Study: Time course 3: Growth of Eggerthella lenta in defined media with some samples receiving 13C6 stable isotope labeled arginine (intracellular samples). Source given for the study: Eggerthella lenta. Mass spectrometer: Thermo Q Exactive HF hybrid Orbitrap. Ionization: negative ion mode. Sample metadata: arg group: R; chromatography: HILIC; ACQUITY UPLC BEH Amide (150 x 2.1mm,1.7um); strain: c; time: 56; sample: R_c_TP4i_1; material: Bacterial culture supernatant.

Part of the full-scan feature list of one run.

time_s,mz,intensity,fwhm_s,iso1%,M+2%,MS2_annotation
93,173.0820,6.6e5,3,9,-,
95,91.0038,2.6e6,17,-,-,
95,61.9883,1.6e6,9,-,-,
95,134.8652,3.4e5,39,-,-,
96,186.1137,2.0e6,4,9,-,
96,61.9883,1.6e6,11,-,-,
96,132.8679,4.9e5,34,-,-,
98,82.9542,2.3e5,6,-,-,
98,115.9208,5.4e5,9,-,-,
98,129.0194,1.7e5,6,-,-,
101,115.0037,2.0e5,6,-,-,
103,61.9883,1.7e6,5,-,-,
103,165.0194,1.1e6,3,9,-,
103,159.0663,3.6e5,3,6,-,
103,102.9488,3.4e5,3,2,-,
103,121.0295,2.4e5,5,8,-,
105,61.9883,1.6e6,3,-,-,
105,172.0980,1.0e6,3,9,-,
106,137.0357,1.2e6,4,6,-,C6H5N2O2-
107,173.0820,1.5e5,4,10,-,
108,115.9208,4.9e5,6,-,-,
112,61.9883,1.6e6,4,-,-,
112,117.0196,4.7e5,4,-,-,
112,102.9488,3.3e5,7,3,-,
113,197.8899,1.3e5,36,-,-,
116,61.9882,1.4e6,3,-,-,
118,91.0038,2.6e6,12,-,-,
118,61.9883,1.8e6,9,-,-,
118,115.9208,5.6e5,12,-,-,
118,158.0823,5.2e5,6,9,-,C7H12NO3-
118,116.0354,4.6e5,10,-,-,
118,110.9758,2.2e5,7,-,-,
120,201.0769,2.0e5,4,-,-,
122,145.0507,2.6e5,5,6,-,
123,91.0037,2.7e6,8,-,-,
123,212.8849,2.2e5,13,-,-,
123,241.9703,1.5e5,6,-,-,
123,61.9797,1.3e5,4,-,-,
123,214.8802,3.6e6,14,-,-,
123,213.9168,1.9e5,8,-,-,
123,292.8964,1.4e5,12,-,-,
124,224.9089,5.0e5,13,-,-,
124,248.9220,4.7e5,26,-,-,
124,168.8871,3.3e5,13,-,-,
124,242.8992,2.7e5,7,-,-,
125,241.8991,1.6e7,7,-,-,
125,61.9883,6.5e6,4,-,-,
125,243.8993,4.0e6,8,0,38,
125,195.9061,1.5e6,7,2,2,
125,216.8771,1.2e6,13,-,-,
125,239.9038,1.0e6,7,-,-,
125,240.9023,7.5e5,8,-,-,
125,146.9660,5.7e5,16,-,-,
125,207.9187,4.4e5,13,-,-,
125,247.8924,2.1e5,7,-,-,
125,103.9201,2.1e5,8,-,-,
125,336.8793,1.8e5,5,-,-,
125,309.8603,1.7e5,7,-,-,
125,60.4751,1.5e5,7,-,-,
125,161.9137,1.4e5,6,-,-,
126,61.9883,6.9e6,2,-,-,
126,244.8970,1.6e5,7,-,-,
126,163.9288,1.4e5,12,-,-,
126,117.0195,5.6e5,3,-,-,
128,61.9883,4.2e6,3,-,-,
128,116.0354,5.2e5,21,-,-,
132,91.0038,2.7e6,4,-,-,
133,130.0874,1.6e5,85,-,-,
133,89.0245,1.4e5,108,-,-,
134,171.0122,5.0e5,8,8,4,C7H7O3S-
140,91.0038,2.7e6,4,-,-,
140,61.9883,1.8e6,8,-,-,
140,105.9895,3.6e5,50,-,-,
140,144.0667,2.4e5,7,7,-,
140,169.0177,1.3e5,8,-,-,
141,111.0201,8.4e5,5,4,-,
142,91.0038,2.4e6,7,-,-,
145,116.0355,2.5e5,5,-,-,
147,132.8679,3.2e5,4,-,-,
150,255.8224,2.0e5,32,-,-,
151,91.0038,2.6e6,12,-,-,
153,61.9883,1.7e6,3,-,-,
153,132.8679,3.0e5,6,-,-,
153,253.0931,2.1e5,6,9,-,
153,116.0354,4.4e5,13,-,-,
153,100.9337,3.3e5,7,-,-,
153,257.8194,2.2e5,31,-,-,
154,61.9883,1.4e6,4,-,-,
155,135.0107,1.3e5,5,-,-,
158,132.8679,2.5e5,5,-,-,
159,135.0107,2.7e5,7,-,-,
160,61.9883,1.9e6,8,-,-,
160,132.8679,2.6e5,5,-,-,
160,131.0350,2.4e5,8,6,-,
161,155.0021,1.6e5,10,-,-,
163,91.0038,2.5e6,8,-,-,
164,61.9883,1.8e6,5,-,-,
164,89.0053,3.0e5,11,-,-,
165,100.9337,2.9e5,9,-,-,
165,132.8679,2.2e5,17,-,-,
